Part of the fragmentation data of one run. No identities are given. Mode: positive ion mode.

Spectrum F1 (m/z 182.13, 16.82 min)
94.9531/49
95.9906/78
106.9478/41
107.9986/165
111.0137/24
120.1629/21
121.1035/32
122.1088/99
123.0032/68
125.1415/30
125.9829/38
135.0554/144
136.0476/918
139.1439/29
140.0492/158
146.0317/207
149.9759/21
154.0676/98
164.0389/1000
164.9329/38

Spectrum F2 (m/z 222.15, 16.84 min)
80.9370/42
87.9550/53
98.0211/32
107.9580/41
109.8485/23
110.8528/27
116.0541/28
123.9911/36
129.9589/58
134.0710/36
148.0909/172
150.1949/53
162.0594/97
163.1957/97
165.0168/32
166.0024/38
175.1819/98
175.9932/213
178.0411/117
179.1624/56
180.2295/145
185.9372/23
190.0812/46
194.0068/247
201.2047/33
204.1064/1000
205.0246/78
208.0461/26

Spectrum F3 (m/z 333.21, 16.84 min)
159.1705/21
193.1993/30
229.2450/31
253.2371/27
255.2106/32
269.0105/74
271.2089/46
273.0344/60
277.1310/21
279.2090/27
287.1040/218
287.9833/20
289.2036/38
296.9820/166
301.0621/93
305.0339/41
315.1416/1000
316.0369/33

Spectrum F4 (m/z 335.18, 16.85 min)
151.0980/21
204.9536/27
207.1351/48
245.2654/39
257.1846/43
271.1186/61
275.1322/101
277.1316/32
281.2940/51
289.1531/160
291.2296/30
299.1655/227
303.2635/20
307.1804/48
316.0992/20
317.0981/1000
317.6870/46

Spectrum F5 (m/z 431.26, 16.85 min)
251.1624/27
253.2973/27
273.3154/45
303.1033/67
313.2451/50
331.3086/60
339.3109/25
348.9369/25
353.2897/30
367.0304/81
369.1315/86
371.2816/466
372.2025/95
372.9055/32
375.2817/38
377.1992/48
381.3234/25
385.1608/134
385.9521/41
387.1378/80
388.1968/41
395.1241/140
398.9211/45
403.2013/54
404.3129/35
412.0784/32
413.0714/1000
414.1188/85

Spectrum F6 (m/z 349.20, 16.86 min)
219.2103/29
233.1742/22
257.0545/28
271.0466/29
275.1976/28
285.0889/75
289.2224/62
291.0953/26
293.1532/34
303.1732/156
304.0550/35
305.2772/43
313.1515/217
316.9369/25
321.3105/39
331.0772/1000
331.8153/47

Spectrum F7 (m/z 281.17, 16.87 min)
193.0682/26
198.9440/26
203.1458/22
206.9693/24
209.1558/21
217.0390/31
219.1853/28
221.1312/99
225.2240/38
235.1244/147
237.2020/47
238.2263/20
239.0511/41
245.0592/115
248.9563/77
253.1177/73
262.9983/1000
264.0122/64

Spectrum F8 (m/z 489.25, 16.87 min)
274.9812/21
280.7571/28
317.1081/29
343.1796/32
344.2754/26
361.1641/51
361.9810/25
393.2993/20
407.9515/23
415.1212/38
416.3304/22
425.2021/54
426.2329/32
427.1107/30
429.2220/60
434.7426/49
443.1707/96
444.1361/21
444.8770/23
445.5091/21
452.2798/37
453.1542/227
460.9391/26
470.2109/141
471.0569/1000
472.1713/31

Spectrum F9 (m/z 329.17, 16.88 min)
199.1260/21
213.0514/24
215.1252/24
227.1866/25
229.0537/32
232.9090/22
243.0410/21
246.9785/38
251.1374/28
259.2004/27
265.0876/74
267.2545/52
269.0999/70
273.0278/33
283.2322/115
285.1866/98
292.9796/146
297.2055/55
301.2241/77
311.1240/1000
312.2419/34

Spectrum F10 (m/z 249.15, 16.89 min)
134.9499/23
153.1165/39
175.1675/38
185.1836/29
189.1112/197
190.0379/21
191.0517/29
203.1239/151
207.0448/80
212.8871/32
216.8494/22
221.0675/108
231.0160/1000
232.0062/40

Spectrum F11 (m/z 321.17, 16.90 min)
165.1257/24
189.1879/21
197.0645/24
204.9615/25
223.0329/21
231.2533/20
232.1704/36
243.1051/37
244.1743/23
245.1551/21
247.0834/24
248.9923/21
257.1305/71
261.2316/34
265.0424/52
275.0824/175
277.1381/52
278.9886/50
285.1638/142
288.9679/40
293.1539/38
303.0821/1000

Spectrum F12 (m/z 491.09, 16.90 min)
345.2831/33
363.1380/49
364.0689/33
368.7897/34
399.1284/32
417.1312/23
419.1909/23
426.4941/33
427.1882/76
428.2386/44
429.0398/27
431.2481/45
437.1427/29
445.1375/119
446.2224/54
447.3344/47
454.3818/36
455.0304/168
459.1995/30
472.2616/136
473.1221/1000

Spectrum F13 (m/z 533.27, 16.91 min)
287.3190/24
344.9030/24
375.3761/41
387.9759/41
391.0887/25
393.1825/31
394.1272/24
399.0484/31
405.1545/59
406.0484/49
417.3710/24
427.1952/41
433.4183/45
461.2583/35
469.1575/62
470.2065/81
473.3263/34
479.3089/45
487.3376/50
488.1192/58
489.4461/64
495.2962/31
497.1565/290
501.1783/24
503.4342/26
514.2664/49
515.1432/1000
516.1010/168

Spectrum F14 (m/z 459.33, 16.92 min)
232.9703/29
277.1004/29
297.2789/29
313.1377/46
314.1258/26
319.1566/27
331.0890/28
343.1759/20
357.0422/21
370.1701/41
377.2111/36
383.3360/31
395.2278/72
397.2520/53
398.2152/26
399.1605/68
405.2935/36
413.0717/139
414.2233/43
415.3016/80
417.2381/32
423.0132/171
431.9587/24
440.1404/33
441.0888/1000
442.2328/126

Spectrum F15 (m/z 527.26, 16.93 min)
271.2845/30
316.2780/37
321.1994/41
347.2846/36
381.0453/29
389.0606/30
399.2311/34
427.2304/30
427.9657/37
439.3941/49
443.1078/54
445.1640/27
453.3023/28
463.1546/67
464.1771/75
465.2372/62
481.1917/131
482.2802/56
483.1848/77
484.2909/32
491.2041/317
492.2667/29
496.4299/40
497.1801/28
499.1535/29
508.5384/135
509.1243/1000
510.1916/129

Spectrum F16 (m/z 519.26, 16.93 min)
317.3189/25
325.2587/23
367.1017/28
373.3499/36
391.2452/67
393.3531/21
409.2394/21
421.3800/37
439.0866/38
443.9632/24
444.9380/22
455.1171/54
456.1432/26
459.1618/50
469.0618/52
473.1562/179
474.0643/76
475.4327/37
476.0611/21
483.1465/202
484.2454/34
489.3620/21
500.4209/84
501.1350/1000
502.0730/50

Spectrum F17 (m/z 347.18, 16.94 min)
207.1240/20
231.2276/22
245.0657/23
257.1573/26
261.1260/34
269.1117/35
273.0356/44
283.1787/72
284.3037/21
285.1808/48
287.1503/88
288.9513/42
301.0691/157
302.2625/24
303.2811/29
304.0039/28
305.1265/22
311.1362/172
315.1017/23
319.0851/23
329.1004/1000
330.1544/38

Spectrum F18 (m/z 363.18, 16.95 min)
231.1591/53
236.1388/25
247.2065/47
248.9760/40
261.0416/36
263.2253/25
281.3203/41
285.1711/23
299.1065/54
301.1262/51
303.1153/52
305.1744/50
317.0644/196
318.1046/26
319.3770/62
320.0772/21
321.0669/21
327.1592/144
331.1028/63
334.8964/21
336.2679/42
345.0884/1000
346.1703/39

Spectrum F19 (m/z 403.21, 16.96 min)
247.1663/28
314.7868/35
329.1330/29
331.1278/26
339.2473/47
341.2579/40
342.9921/31
357.0482/235
358.2231/21
359.1107/49
360.8339/26
367.1854/146
371.2011/26
373.1747/20
384.1554/30
384.9966/1000
386.0121/50

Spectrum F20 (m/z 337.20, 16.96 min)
151.0222/22
207.1186/34
215.1466/21
235.1032/155
241.2117/39
259.2573/36
261.2533/22
263.1606/49
273.0419/84
277.2086/78
283.1308/21
287.0740/21
289.0999/84
291.0370/92
292.1700/26
294.8933/45
301.1333/207
305.0014/95
305.7597/22
309.1156/65
318.0294/30
319.0908/1000
320.1283/41

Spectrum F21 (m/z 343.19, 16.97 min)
124.9140/62
142.9649/51
198.9489/50
217.0608/25
225.1571/35
239.1297/21
243.0644/1000
255.1249/22
265.1776/22
270.9316/27
283.0193/37
297.0020/104
297.9885/25
299.1497/100
300.9819/33
307.1751/114
313.3786/21
315.2498/62
325.1518/910
325.9156/67

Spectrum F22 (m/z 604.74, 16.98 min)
306.0381/98
325.1263/51
447.1330/57
459.2714/81
481.3888/53
506.2726/68
507.3213/71
513.3888/76
516.1747/70
517.1366/68
522.2995/58
541.2192/64
543.3062/64
545.3397/84
550.3292/84
558.4058/49
559.4041/65
561.3586/203
562.9636/48
564.4225/52
565.9594/95
567.5437/117
568.2443/63
569.0984/114
585.7367/253
586.2578/663
587.2173/1000
588.5552/68

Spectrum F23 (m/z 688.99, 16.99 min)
317.1810/49
469.9171/63
516.3224/59
523.4470/74
525.1036/67
555.9318/62
560.3311/51
568.2313/47
591.2011/68
597.0364/54
613.3150/88
620.7753/50
625.1523/80
625.8140/50
629.4490/52
642.2415/86
642.7730/207
643.2817/173
644.1397/140
645.1155/409
646.2471/49
652.1632/199
653.0115/289
654.2562/145
656.1456/163
661.0942/50
670.1308/1000
671.3338/885

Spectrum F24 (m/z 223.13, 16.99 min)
84.9170/57
106.9490/24
121.0125/32
124.9752/137
139.1133/304
147.1028/36
149.1379/74
150.9897/37
159.0878/72
161.1852/29
163.0452/190
164.1217/27
164.9474/95
167.0821/26
177.0985/298
178.0514/37
179.0310/44
180.9539/322
181.9823/28
185.2166/23
187.0646/22
190.9496/29
195.0857/184
205.0255/1000
205.9514/74
207.1326/25
208.0746/38

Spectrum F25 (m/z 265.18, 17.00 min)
187.0795/22
201.1051/27
205.0925/545
209.0492/37
219.1057/104
221.1277/29
222.9978/36
229.1022/46
237.0161/66
247.0364/1000
248.1497/38

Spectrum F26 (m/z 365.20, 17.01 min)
247.1189/236
265.0447/62
267.1815/28
268.9452/21
283.2158/24
287.0890/26
293.3426/21
301.2264/49
303.1001/25
305.1807/23
306.9693/36
311.1787/71
319.0747/198
320.1788/39
321.0157/52
329.1440/211
330.3143/27
333.1470/32
336.9783/48
346.2121/95
347.0876/1000
348.0107/65

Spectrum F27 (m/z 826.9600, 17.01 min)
294.3591/32
298.0744/32
393.0340/28
412.2777/26
415.2008/29
466.2167/45
480.3727/21
538.4573/33
569.1202/36
619.2935/26
681.4082/51
688.7875/22
692.4323/78
727.9960/98
731.1125/22
740.2782/23
773.4205/26
780.5605/79
781.1205/30
782.7941/24
783.3516/94
786.1702/24
790.2674/40
790.9055/40
795.0323/78
795.8030/41
808.2351/1000
809.2111/578

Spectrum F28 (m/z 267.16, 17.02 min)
84.9547/23
122.9974/251
149.0910/22
165.0535/39
168.9620/22
179.1910/69
183.0310/27
185.1965/38
191.1242/41
195.2036/38
197.1385/26
203.0104/37
205.0468/36
207.0787/188
209.1788/41
211.1049/35
221.0675/162
223.0947/43
225.1687/44
227.0982/20
231.0785/149
235.1938/71
239.0507/107
249.0136/1000
249.9468/63

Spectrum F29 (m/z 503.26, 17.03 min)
285.0846/24
319.1849/24
330.9798/25
341.1947/25
343.2402/63
357.4250/39
358.4078/30
371.2802/32
375.2831/131
376.2623/21
380.1983/21
385.3347/25
415.3312/32
416.1322/26
422.9597/21
438.7256/25
439.2981/68
441.2958/67
443.2134/41
449.2709/32
457.0096/167
458.3564/34
459.1656/75
467.2240/203
471.1913/37
484.2881/66
485.1252/1000
485.8733/68

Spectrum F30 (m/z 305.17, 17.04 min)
149.1409/22
185.1771/28
203.0617/29
213.0918/33
217.0347/42
227.1030/26
231.0261/55
240.9997/54
243.1273/21
245.1273/102
247.2102/76
249.1829/27
250.9988/26
259.2169/208
260.1782/28
261.1734/62
263.1444/37
269.2060/114
272.8809/25
277.1716/42
286.1324/22
287.0447/1000
287.9508/30

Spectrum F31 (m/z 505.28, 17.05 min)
303.0746/32
308.1710/23
327.2940/25
342.1622/21
355.1772/31
373.1419/28
377.2855/35
421.0015/23
426.9862/29
431.4058/21
441.2003/54
443.0862/47
445.2300/23
447.2216/33
448.0309/20
451.1055/62
459.0552/140
460.1254/56
461.2232/95
469.1273/252
470.0202/48
477.1538/22
486.3773/34
487.0921/1000
488.2495/128

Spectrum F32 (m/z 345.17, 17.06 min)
148.9159/24
211.1248/26
215.1383/23
216.9639/38
218.0928/27
223.1759/27
229.0902/21
243.2480/37
255.2042/37
259.1810/26
263.0877/22
271.1778/45
281.3262/49
283.1782/34
285.0241/59
287.0036/22
289.1525/27
291.2302/27
299.0705/128
301.2743/83
303.0998/39
309.0818/104
313.0811/64
317.1222/24
324.9969/21
326.1298/31
327.1071/1000
327.9529/46

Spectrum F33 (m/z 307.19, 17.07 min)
157.1642/117
179.1994/27
191.1386/32
195.0994/35
201.1416/30
207.2097/34
221.0976/27
225.0671/24
227.1395/26
231.1042/34
232.9882/66
235.1119/28
243.1207/97
245.1195/52
246.1791/29
247.0372/160
249.0338/37
251.0634/31
261.1527/263
262.0122/25
263.1032/58
265.1384/41
271.0366/176
275.1819/36
279.1643/76
288.3153/72
289.1212/1000
290.1835/65

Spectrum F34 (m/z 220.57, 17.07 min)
123.0684/42
129.0342/41
131.0079/35
137.8768/44
146.9004/59
151.0520/61
156.1227/46
158.0074/36
159.8987/121
161.0181/120
161.9653/48
164.0496/44
165.0043/193
174.1586/118
174.9899/379
176.0263/96
176.9443/90
178.0532/208
179.1214/111
187.1909/65
188.0713/66
189.1939/91
191.2154/64
192.1287/333
193.1128/206
202.0672/904
203.0470/1000
205.1460/56

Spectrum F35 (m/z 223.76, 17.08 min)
84.9648/33
107.0728/29
123.1178/40
124.9408/30
139.0352/182
147.0594/42
148.9802/103
153.1493/40
159.2006/52
163.0131/305
164.0701/76
165.0398/352
166.9945/73
177.0291/279
178.0667/125
179.0635/89
181.0786/234
181.9930/136
182.9381/149
191.1344/74
194.1318/35
195.1347/177
196.1180/107
205.0940/1000
206.0567/515
206.9905/113
208.1493/54
209.0419/38

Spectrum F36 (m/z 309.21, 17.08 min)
180.8734/29
187.0592/24
233.0654/24
235.0305/22
245.0315/65
246.9733/27
249.1291/152
250.9377/26
255.1577/39
263.0807/157
264.2830/38
265.2048/53
267.1656/34
273.2186/166
276.9837/60
279.2121/49
281.1478/50
281.9519/24
290.3131/31
291.0532/1000
292.1424/79

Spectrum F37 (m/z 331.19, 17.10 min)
161.1569/36
203.0948/28
205.2229/24
227.0092/22
233.0034/29
239.1889/21
249.1652/26
253.0832/20
257.2477/43
267.2328/37
269.1253/43
271.0703/64
275.0358/26
285.0130/148
286.9845/64
288.9806/31
295.1033/158
299.0745/35
303.2151/51
313.0871/1000
313.9521/25

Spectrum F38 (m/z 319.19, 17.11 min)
189.0740/26
199.2251/27
203.1620/24
205.1247/36
231.0006/37
241.0751/32
245.0936/56
251.0426/23
255.0155/44
257.1066/40
259.0300/76
259.9460/31
263.1630/20
265.1150/21
273.0382/210
275.2001/75
277.2267/58
283.1442/141
286.9202/28
291.0958/65
292.3403/26
301.0984/1000

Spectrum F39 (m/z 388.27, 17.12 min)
192.2446/25
205.0142/27
246.2894/27
260.2274/31
261.0510/58
262.1537/32
269.0597/48
270.0364/29
279.3179/24
302.0488/27
306.2886/49
310.1234/118
315.1953/40
325.3079/129
326.2631/55
328.2482/81
342.1599/167
343.1888/435
344.2114/123
344.9435/26
351.2729/51
352.2603/170
352.9744/56
356.1201/27
356.9944/29
360.2098/43
370.1464/1000
370.9328/171

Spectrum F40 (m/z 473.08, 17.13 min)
225.1142/36
257.0496/34
275.1701/96
281.2986/52
326.9890/134
345.1895/263
346.0709/40
357.0946/37
371.1907/47
383.1111/71
391.2065/48
393.2843/53
397.1649/54
407.2546/38
410.1382/48
413.3653/37
418.0428/97
419.1834/56
426.0568/57
426.7702/51
427.3053/232
428.1423/52
429.3286/79
436.2692/94
437.1275/277
454.2428/590
455.1140/1000
456.2384/61

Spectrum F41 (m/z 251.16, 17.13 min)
150.9540/26
163.0420/26
177.0561/35
181.1260/22
189.0808/57
191.1036/54
193.0971/407
205.1597/97
207.1098/38
209.1886/69
215.2419/71
223.1013/73
233.0860/1000
234.2683/21

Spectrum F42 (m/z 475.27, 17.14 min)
224.8945/22
251.1743/21
302.9372/21
311.0880/25
329.2423/70
347.1746/49
355.3784/20
357.2547/43
369.3206/20
397.2013/41
411.1758/91
413.3299/34
415.1253/59
417.2073/22
421.0747/55
429.0392/167
430.1016/81
431.1852/113
438.3864/38
438.9991/211
440.2066/21
443.1646/29
444.1576/41
447.2983/29
447.9250/22
455.9957/53
457.0707/1000
458.0202/38

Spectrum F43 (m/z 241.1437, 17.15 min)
121.0122/229
135.0189/244
162.9722/95
165.0296/23
167.0015/26
169.0051/21
177.1510/39
181.0870/225
195.1645/139
197.1505/62
199.0284/67
205.0862/605
208.8708/21
213.0276/101
223.0135/1000
223.9933/24

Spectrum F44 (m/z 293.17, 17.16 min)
145.0563/23
159.0652/29
161.1202/33
173.1449/24
174.8035/20
176.9736/21
193.0736/25
205.2221/29
211.1218/32
215.0392/85
217.1536/45
219.1778/123
220.1754/94
229.1642/38
231.1534/27
233.0303/84
235.0489/27
237.0782/62
247.0363/207
248.0827/28
249.0184/60
250.9962/55
257.0899/115
261.1806/59
265.1310/62
275.1106/1000
276.0631/70

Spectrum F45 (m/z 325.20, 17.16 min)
171.1288/41
185.1237/38
197.0280/62
212.0440/64
233.1807/31
237.2823/47
241.0961/44
246.8231/28
251.0787/44
255.0759/35
261.1296/48
265.0951/100
266.9979/65
268.0804/590
269.1563/669
279.1262/195
279.9112/83
281.0806/81
283.1886/39
289.0120/198
293.0022/108
294.8993/48
297.1464/51
305.0561/26
305.9328/29
307.0187/1000
308.2129/43
316.1954/47

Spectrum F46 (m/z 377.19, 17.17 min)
249.1234/23
285.0016/26
299.2379/28
313.0341/101
315.1712/29
317.1764/94
330.1490/41
331.1508/205
332.2789/43
333.1024/55
341.3234/119
344.3317/26
349.1330/33
358.1981/204
359.0753/1000
360.0371/68

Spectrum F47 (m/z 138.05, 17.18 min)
93.0383/35
95.9752/1000
108.9987/70
110.1329/175
111.1211/32
119.9774/255
120.9243/155

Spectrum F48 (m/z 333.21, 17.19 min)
173.1781/23
191.0782/23
205.0661/28
211.1076/29
223.0773/25
245.2510/27
251.0839/35
255.1495/61
259.2381/62
261.2137/21
269.1460/47
271.1035/29
277.0767/40
287.1492/165
288.2033/22
289.2328/42
297.1425/176
301.2250/45
303.1252/25
305.1295/78
315.1041/1000

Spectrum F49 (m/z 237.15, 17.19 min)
109.0673/25
163.1564/49
165.0128/26
173.0674/41
177.0535/90
178.0220/53
181.0810/35
191.0663/103
193.0498/27
194.0055/26
194.9611/109
201.0212/42
207.0755/21
208.9767/76
219.0457/1000

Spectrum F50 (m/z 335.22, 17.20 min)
149.1105/23
207.0569/50
209.1522/24
215.1313/40
219.0540/22
229.0830/26
239.1394/35
243.1314/28
257.2375/87
261.0229/31
271.1626/59
273.1920/33
275.1177/49
281.3136/23
289.2337/109
291.2234/21
293.1534/28
299.2299/174
300.2534/22
317.1079/1000
318.0751/37

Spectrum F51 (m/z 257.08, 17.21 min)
90.9560/748
136.8296/63
149.1150/27
169.0513/31
173.2228/47
174.9481/29
179.1973/28
183.1228/34
185.0556/32
194.0505/30
196.2002/39
197.0432/120
199.1191/49
200.9934/47
210.1538/44
211.0843/233
212.1960/29
213.0679/120
214.0701/29
215.0747/167
220.1897/36
221.1755/66
225.2032/37
229.1200/92
238.2230/244
238.9871/1000
240.1814/77
241.1276/37

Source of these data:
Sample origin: Ircinia campana
Acquired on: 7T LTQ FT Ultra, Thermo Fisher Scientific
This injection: treatment: inhalant reef water; setting: near-shore hard bottom reef; method: reverse phase LC, positive ESI, FT-ICR; material: seawater dissolved organic matter extract
Project: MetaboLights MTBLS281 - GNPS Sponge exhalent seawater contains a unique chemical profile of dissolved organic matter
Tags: Coral reef sea water
